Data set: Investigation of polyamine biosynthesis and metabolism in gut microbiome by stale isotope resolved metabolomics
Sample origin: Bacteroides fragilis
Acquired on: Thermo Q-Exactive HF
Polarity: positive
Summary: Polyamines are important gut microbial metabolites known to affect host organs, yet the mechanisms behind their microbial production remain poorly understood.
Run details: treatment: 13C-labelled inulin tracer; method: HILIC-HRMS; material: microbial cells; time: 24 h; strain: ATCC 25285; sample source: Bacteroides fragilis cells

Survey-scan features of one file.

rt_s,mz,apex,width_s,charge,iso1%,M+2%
103,336.7195,2.6e5,13,-,-,-
103,570.8248,2.4e5,15,2,63,-
103,342.2053,2.2e5,15,-,-,-
103,300.8498,2.1e5,9,-,-,-
103,441.7880,2.7e6,15,1,14,-
103,708.5116,2.5e6,13,-,-,-
103,292.1922,2.4e6,13,-,-,-
103,647.4587,1.7e6,12,1,46,13
103,498.8038,1.6e6,16,2,59,-
103,292.4430,1.6e6,13,-,-,-
103,351.2432,1.3e6,15,3,56,-
103,389.9226,1.3e6,11,-,-,-
103,654.3319,1.3e6,17,1,41,12
103,342.8752,1.2e6,13,3,61,-
103,372.2199,1.0e6,14,-,-,-
103,610.1843,9.0e5,17,-,-,-
103,313.3971,8.7e5,12,-,-,-
103,429.2357,8.4e5,13,-,-,-
103,347.4273,7.7e5,12,-,-,-
103,313.5979,7.5e5,13,-,-,-
103,263.6843,7.1e5,13,2,34,-
103,374.5784,6.5e5,12,3,72,-
103,403.9291,6.4e5,14,3,116,-
103,614.5719,5.9e5,14,1,55,-
103,441.9394,5.8e5,12,3,54,-
103,513.8093,5.2e5,14,-,-,-
103,540.4260,4.9e5,15,-,-,-
103,363.7392,4.7e5,10,-,-,-
103,392.2471,4.7e5,7,-,-,-
103,263.9351,4.6e5,12,-,-,-
103,440.4099,4.0e5,14,1,38,-
103,442.4258,3.5e5,10,-,-,-
103,710.5183,3.1e5,14,-,-,-
103,445.6362,2.9e5,10,-,-,-
103,616.0485,2.8e5,13,-,-,-
103,313.9990,2.7e5,9,-,-,-
103,532.3547,2.5e5,13,-,-,-
103,281.4365,2.5e5,12,-,-,-
103,456.7930,2.5e5,14,-,-,-
103,568.4574,2.4e5,14,-,-,-
104,536.1656,2.5e6,16,1,45,29
104,682.3632,1.2e6,17,-,-,-
104,402.3943,1.1e6,26,-,-,-
104,437.2680,1.0e6,14,1,16,-
104,758.2218,8.8e5,13,1,63,47
104,370.0329,7.4e5,12,-,-,-
104,462.2896,6.4e5,11,-,-,-
104,475.2785,6.3e5,15,-,-,-
104,611.1850,6.0e5,15,1,56,25
104,333.5404,5.9e5,15,3,37,-
104,328.4536,5.8e5,15,-,-,-
104,379.2276,4.6e5,10,-,-,-
104,390.2570,4.4e5,12,-,-,-
104,351.9802,4.3e5,9,2,49,-
104,402.5011,4.3e5,14,2,39,-
104,583.3772,4.2e5,16,-,-,-
104,437.9368,4.0e5,10,3,42,-
104,640.3931,3.9e5,12,-,-,-
104,309.5364,3.8e5,13,3,58,-
104,281.1856,3.4e5,10,-,-,-
104,308.6958,3.3e5,4,-,-,-
104,642.6031,3.2e5,15,-,-,-
104,309.1818,3.1e5,21,2,48,-
104,378.2380,2.9e5,12,-,-,-
104,323.4724,2.7e5,11,-,-,-
104,468.4414,2.7e5,13,-,-,-
104,428.0068,2.6e5,15,-,-,-
104,405.5241,2.4e5,9,-,-,-
104,262.8393,2.3e5,16,-,-,-
104,376.0350,2.3e5,11,-,-,-
104,477.9487,2.3e5,13,-,-,-
104,347.8814,2.3e5,12,-,-,-
104,290.1890,2.2e5,12,-,-,-
104,522.6605,2.2e5,8,-,-,-
104,445.1201,2.2e5,15,-,-,-
105,321.2017,6.7e5,13,-,-,-
105,463.1472,6.1e5,19,-,-,-
105,280.1856,3.2e5,12,3,50,-
105,303.4497,3.1e5,13,-,-,-
105,572.0221,2.5e5,17,-,-,-
105,586.6970,2.2e5,13,-,-,-
105,426.6686,2.5e5,16,-,-,-
105,292.9444,2.2e5,13,-,-,-
106,372.7216,4.7e5,16,2,28,-
106,426.2767,4.3e5,13,-,-,-
106,583.8788,3.4e5,14,-,-,-
106,336.5678,3.1e5,15,-,-,-
106,508.5456,2.6e5,23,-,-,-
106,426.8692,2.4e5,6,-,-,-
106,399.4987,2.1e5,15,-,-,-
107,403.3978,3.4e5,21,-,-,-
107,403.8622,3.2e5,4,-,-,-
107,321.2223,2.6e5,17,-,-,-
107,616.3838,2.4e5,13,-,-,-
107,462.1466,1.5e6,20,-,-,-
107,256.8505,9.2e5,19,3,54,-
107,384.7722,7.1e5,20,2,51,-
107,683.3666,5.7e5,17,1,21,-
107,542.3363,4.2e5,12,-,-,-
107,321.4525,2.8e5,11,-,-,-
107,581.2927,2.7e5,17,-,-,-
108,431.3845,1.4e6,24,1,26,-
108,442.2898,1.1e6,15,-,-,-
108,504.3896,7.3e5,21,1,30,-
108,322.2120,7.3e5,19,2,35,-
108,357.3364,6.0e5,28,-,-,-
108,304.8645,4.2e5,17,3,51,-
108,518.3690,3.9e5,15,-,-,-
108,546.4001,3.8e5,14,-,-,-
108,313.7984,3.7e5,13,-,-,-
108,527.6611,3.4e5,15,-,-,-
108,291.1499,3.2e5,13,-,-,-
108,419.7750,2.4e5,13,-,-,-
108,615.7135,2.3e5,4,-,-,-
108,472.2909,2.2e5,21,-,-,-
108,512.9858,4.2e5,14,-,-,-
108,586.3617,3.0e5,13,-,-,-
108,406.1384,2.9e5,20,-,-,-
109,252.1661,3.0e5,23,-,-,-
110,571.6871,3.6e5,11,-,-,-
110,542.6708,3.0e5,13,-,-,-
110,381.2978,2.5e5,20,-,-,-
110,283.2635,2.5e5,16,-,-,-
110,343.2844,2.4e5,17,-,-,-
110,601.0377,2.2e5,14,-,-,-
111,300.7005,2.7e6,20,-,-,-
111,462.3789,6.4e5,17,-,-,-
111,388.3421,5.6e5,17,-,-,-
111,315.2041,4.8e5,19,2,42,-
111,476.3567,4.0e5,26,1,34,-
111,513.3202,3.6e5,14,-,-,-
111,527.9952,3.4e5,11,-,-,-
111,344.3160,3.2e5,13,-,-,-
111,412.1458,2.9e5,12,-,-,-
111,434.3476,2.7e5,17,-,-,-
111,357.3000,2.4e5,24,-,-,-
111,329.3527,4.9e5,19,1,31,-
111,316.2847,3.6e5,11,-,-,-
111,498.3097,2.3e5,7,3,96,-
111,399.3106,2.3e5,22,-,-,-
112,293.1908,6.4e5,17,2,38,-
113,431.3117,2.5e6,16,1,30,23
113,389.1119,5.9e5,21,1,38,21
113,457.2036,5.0e5,11,1,25,-
113,417.2961,4.2e5,13,-,-,-
113,599.3907,4.2e5,25,1,36,-
113,474.2692,3.7e5,18,-,-,-
113,557.0119,3.6e5,13,3,91,-
113,358.3680,3.5e5,20,1,28,-
113,453.2934,2.5e5,11,-,-,-
113,416.2283,3.6e5,13,-,-,-
113,353.2664,2.8e5,16,-,-,-
114,376.3423,1.3e6,23,1,24,-
114,404.3736,7.0e5,21,1,28,-
115,304.8738,2.5e5,12,-,-,-
116,394.2897,2.9e5,19,-,-,-
116,332.1196,6.4e5,15,-,-,-
116,297.0826,4.4e5,20,-,-,-
118,460.2550,8.1e5,16,1,26,-
118,340.2121,4.8e5,9,-,-,-
118,301.3215,3.3e5,17,-,-,-
118,225.0606,3.2e5,13,-,-,-
118,421.3174,7.2e5,18,1,24,-
118,318.1042,4.4e5,12,-,-,-
118,551.2944,2.9e5,16,2,50,-
118,331.2049,2.6e5,9,-,-,-
118,448.7656,2.3e5,18,-,-,-
119,224.0628,4.1e5,13,-,-,-
119,272.2222,2.6e5,10,-,-,-
119,241.1547,2.2e5,13,-,-,-
119,315.0931,2.1e5,18,-,-,-
119,664.3536,2.1e5,7,-,-,-
119,336.1655,6.2e5,9,1,21,-
119,391.2842,3.6e5,70,-,-,-
119,387.1930,2.4e5,12,-,-,-
119,404.2197,2.3e5,11,-,-,-
120,280.1626,1.7e6,17,1,11,-
120,393.2861,1.3e6,18,-,-,-
120,114.0917,9.0e5,8,-,-,-
120,462.2749,7.4e5,11,-,-,-
120,558.3290,5.3e5,10,1,31,-
120,347.2905,4.7e5,19,-,-,-
120,265.1962,4.6e5,15,2,37,-
120,295.1543,3.8e5,12,-,-,-
120,135.0806,3.6e5,9,-,-,-
121,373.3063,5.6e5,16,1,18,-
121,358.2589,3.9e5,15,-,-,-
121,223.0967,2.4e5,11,-,-,-
121,299.0619,2.2e5,16,-,-,-
121,149.0235,2.3e6,12,-,-,-
121,308.1341,1.2e6,10,1,14,-
121,328.3406,7.3e5,20,-,-,-
121,205.0861,6.7e5,17,1,16,-
121,278.1858,5.8e5,16,-,-,-
121,427.2911,4.4e5,10,1,31,-
121,550.7927,4.1e5,16,-,-,-
121,344.2543,3.4e5,9,-,-,-
121,125.0964,3.2e5,13,-,-,-
121,109.1016,3.1e5,13,-,-,-
121,142.1228,2.8e5,19,-,-,-
121,296.2586,2.4e5,16,-,-,-
121,155.1068,2.3e5,13,-,-,-
121,330.2276,2.2e5,11,-,-,-
121,159.0654,2.2e5,10,-,-,-
121,209.1538,2.1e5,15,-,-,-
122,284.2949,2.5e6,22,1,19,-
122,256.2636,2.2e6,18,-,-,-
122,172.1333,2.1e6,19,1,13,-
122,280.2637,1.6e6,18,1,19,-
122,360.2382,1.2e6,12,1,21,-
122,376.3254,1.0e6,18,1,14,-
122,325.2206,9.8e5,19,-,-,-
122,325.3215,8.0e5,18,-,-,-
122,273.2538,6.4e5,9,-,-,-
122,331.2844,6.3e5,16,-,-,-
122,330.2389,5.9e5,7,1,22,-
122,330.3369,4.7e5,13,1,30,-
122,473.2636,4.5e5,15,-,-,-
122,588.3505,4.3e5,9,1,38,-
122,562.8215,4.2e5,13,2,84,-
122,277.1436,3.9e5,12,-,-,-
122,674.3852,3.0e5,7,-,-,-
122,273.1811,2.7e5,8,-,-,-
122,225.0431,2.3e5,8,-,-,-
122,376.2233,1.4e6,8,1,25,-
122,540.8106,5.1e5,7,2,42,-
122,663.3505,3.9e5,11,-,-,-
122,330.2638,3.7e5,16,-,-,-
122,485.3589,3.0e5,12,-,-,-
123,326.7052,2.0e6,8,2,38,-
123,229.1994,3.9e5,8,-,-,-
123,294.6791,3.8e5,9,2,47,-
123,154.0864,2.2e5,18,-,-,-
124,257.2670,4.3e5,18,-,-,-
124,278.1602,3.6e5,6,-,-,-
124,187.0967,3.0e5,7,-,-,-
124,107.0860,2.7e5,15,-,-,-
124,289.2487,1.9e6,6,1,13,-
124,279.1697,4.6e5,7,-,-,-
124,155.0704,3.4e5,4,-,-,-
124,308.1705,2.6e5,4,-,-,-
124,619.6140,2.1e5,9,-,-,-
125,228.1961,2.3e6,10,-,-,-
125,226.1803,2.0e6,7,1,15,-
125,652.4031,1.4e6,7,1,36,9
125,346.2227,1.3e6,7,-,-,-
125,540.3085,8.8e5,9,-,-,-
125,284.1342,5.9e5,6,-,-,-
125,153.0911,5.2e5,18,-,-,-
125,574.2874,4.7e5,10,-,-,-
125,310.1493,4.5e5,6,-,-,-
125,250.1288,4.0e5,5,-,-,-
125,491.2868,3.9e5,7,-,-,-
125,288.6791,3.7e5,5,-,-,-
125,312.1652,3.4e5,5,-,-,-
125,602.2642,2.3e5,8,-,-,-
125,417.2173,2.2e5,21,-,-,-
125,316.2226,1.4e6,5,1,16,40
125,342.2388,9.1e5,6,1,16,-
125,463.2554,8.5e5,6,1,23,-
125,439.2916,6.9e5,7,1,33,-
125,432.2803,6.1e5,5,1,22,-
125,419.7268,4.6e5,6,2,52,-
125,476.3068,4.0e5,7,1,26,-
125,619.2909,3.7e5,6,-,-,-
125,236.1283,2.2e5,6,-,-,-
125,444.2821,2.1e5,5,-,-,-
126,477.2711,2.2e6,4,1,30,-
126,385.2448,1.7e6,7,1,16,-
126,530.2981,1.4e6,5,1,31,-
126,328.2233,1.1e6,7,1,21,-
126,635.3404,8.8e5,6,1,29,-
126,553.3349,8.0e5,5,1,29,-
126,388.2543,7.5e5,6,-,-,-
126,576.3510,7.0e5,5,1,41,-
126,496.2777,6.3e5,5,-,-,-
126,360.1951,6.2e5,5,-,-,-
126,411.2605,4.5e5,8,-,-,-
126,399.2606,4.2e5,5,-,-,-
126,562.2908,3.8e5,6,-,-,-
126,534.2926,3.4e5,7,-,-,-
126,426.2018,3.3e5,9,-,-,-
126,706.3225,2.6e5,9,-,-,-
126,461.2433,2.6e5,4,-,-,-
126,265.1549,2.5e5,6,-,-,-
126,758.4085,2.4e5,6,-,-,-
126,429.2710,2.3e5,5,-,-,-
126,353.6651,2.2e5,3,-,-,-
126,379.7082,2.1e5,8,-,-,-
126,231.1129,2.1e5,5,-,-,-
127,332.2182,1.2e6,9,1,19,-
127,282.1345,6.5e5,11,-,-,-
127,302.2077,6.4e5,8,-,-,-
127,344.2282,5.4e5,9,-,-,-
127,433.2659,2.4e5,9,-,-,-
127,587.2883,2.1e5,8,-,-,-
129,556.3099,2.8e5,9,-,-,-
129,364.1870,2.6e5,11,-,-,-
129,700.3510,2.6e5,8,-,-,-
129,427.2542,2.2e5,8,-,-,-
130,288.1920,1.5e6,10,1,14,-
130,539.3191,6.6e5,9,-,-,-
130,497.2718,4.4e5,8,-,-,-
130,674.3512,3.9e5,8,-,-,-
130,563.2627,3.7e5,9,1,36,-
130,417.2339,3.2e5,9,-,-,-
130,514.2872,2.8e5,7,-,-,-
130,473.2400,2.4e5,8,-,-,-
130,330.2025,2.4e5,11,-,-,-
130,233.1498,2.2e6,9,1,12,-
130,217.1549,1.9e6,7,1,12,-
130,260.1608,1.8e6,9,-,-,-
130,366.2140,1.8e6,8,-,-,-
130,290.1712,1.2e6,8,1,12,-
130,414.2349,1.1e6,9,1,19,-
130,332.1819,1.0e6,8,-,-,-
130,475.2226,9.8e5,8,-,-,-
130,345.2134,9.0e5,9,-,-,-
130,300.1557,8.0e5,9,-,-,-
130,316.1875,7.5e5,9,-,-,-
130,302.1965,7.2e5,9,-,-,-
130,347.1923,6.3e5,8,-,-,-
130,469.2410,6.2e5,10,-,-,-
130,351.1758,6.1e5,9,-,-,-
130,429.2347,5.8e5,9,-,-,-
130,337.6792,5.7e5,11,2,41,-
130,471.2569,5.4e5,9,-,-,-
130,397.2079,5.3e5,9,-,-,-
130,501.2674,4.9e5,8,-,-,-
130,359.2291,4.9e5,9,-,-,-
130,387.2240,4.8e5,9,-,-,-
130,428.2501,4.7e5,9,-,-,-
130,281.1610,4.6e5,9,-,-,-
130,400.2193,4.5e5,9,-,-,-
130,582.2859,4.4e5,9,-,-,-
130,508.2530,4.4e5,7,-,-,-
130,380.1934,3.9e5,8,-,-,-
130,326.2074,3.8e5,8,-,-,-
130,432.2104,3.8e5,11,-,-,-
130,446.2262,3.7e5,9,-,-,-
130,369.1884,3.7e5,8,-,-,-
130,376.1884,3.5e5,11,-,-,-
130,527.2836,3.5e5,8,-,-,-
130,554.2950,3.4e5,9,-,-,-
130,393.2240,3.4e5,9,-,-,-
130,422.2133,3.2e5,9,-,-,-
130,612.2995,3.2e5,9,1,45,-
130,267.1453,3.1e5,7,-,-,-
130,320.1623,2.9e5,9,-,-,-
130,371.1927,2.8e5,11,-,-,-
130,402.2346,2.7e5,9,-,-,-
130,300.1916,2.6e5,6,-,-,-
130,345.1763,2.5e5,11,-,-,-
130,372.1764,2.4e5,9,-,-,-
130,433.2292,2.4e5,7,-,-,-
130,545.2940,2.4e5,6,-,-,-
130,417.1980,2.3e5,9,-,-,-
130,185.0978,2.3e5,13,-,-,-
130,654.3448,2.2e5,6,-,-,-
130,333.1764,2.2e5,11,-,-,-
130,489.2363,2.2e5,8,-,-,-
131,286.1763,2.6e6,8,1,13,-
131,203.1393,1.9e6,8,1,12,-
131,263.1391,1.8e6,7,1,17,-
131,451.2189,1.1e6,7,-,-,-
131,274.1763,8.9e5,9,-,-,-
131,444.2454,8.9e5,8,1,21,-
131,317.1820,8.8e5,9,-,-,-
131,346.1978,7.2e5,7,-,-,-
131,372.1882,6.7e5,10,-,-,-
131,374.6888,5.8e5,8,-,-,-
131,378.2024,5.7e5,9,1,34,-
131,304.1869,5.6e5,7,-,-,-
131,360.2129,5.6e5,9,-,-,-
131,430.2297,4.7e5,7,-,-,-
131,331.1975,4.1e5,7,-,-,-
131,511.2517,3.5e5,9,1,45,-
131,360.1900,3.3e5,7,-,-,-
131,655.3417,3.1e5,8,-,-,-
131,238.1076,2.8e5,12,-,-,-
131,306.1666,2.8e5,9,-,-,-
131,368.2299,2.7e5,9,-,-,-
131,553.2622,2.6e5,9,-,-,-
131,445.1925,2.5e5,9,-,-,-
131,440.2140,2.5e5,9,-,-,-
131,239.1492,2.5e5,11,-,-,-
131,350.1717,2.5e5,7,-,-,-
131,522.2565,2.2e5,10,-,-,-
131,455.2277,2.1e5,4,-,-,-
132,330.1661,9.6e5,9,-,-,-
132,269.1610,8.5e5,9,1,18,-
132,277.1185,8.5e5,9,-,-,-
132,326.1825,8.1e5,7,-,-,-
132,383.2044,4.1e5,9,-,-,-
132,381.1870,3.4e5,7,-,-,-
132,398.2027,3.0e5,10,-,-,-
132,571.2530,2.9e5,8,-,-,-
132,458.2249,2.8e5,7,-,-,-
132,183.1130,2.3e5,14,-,-,-
132,428.2142,2.2e5,11,-,-,-
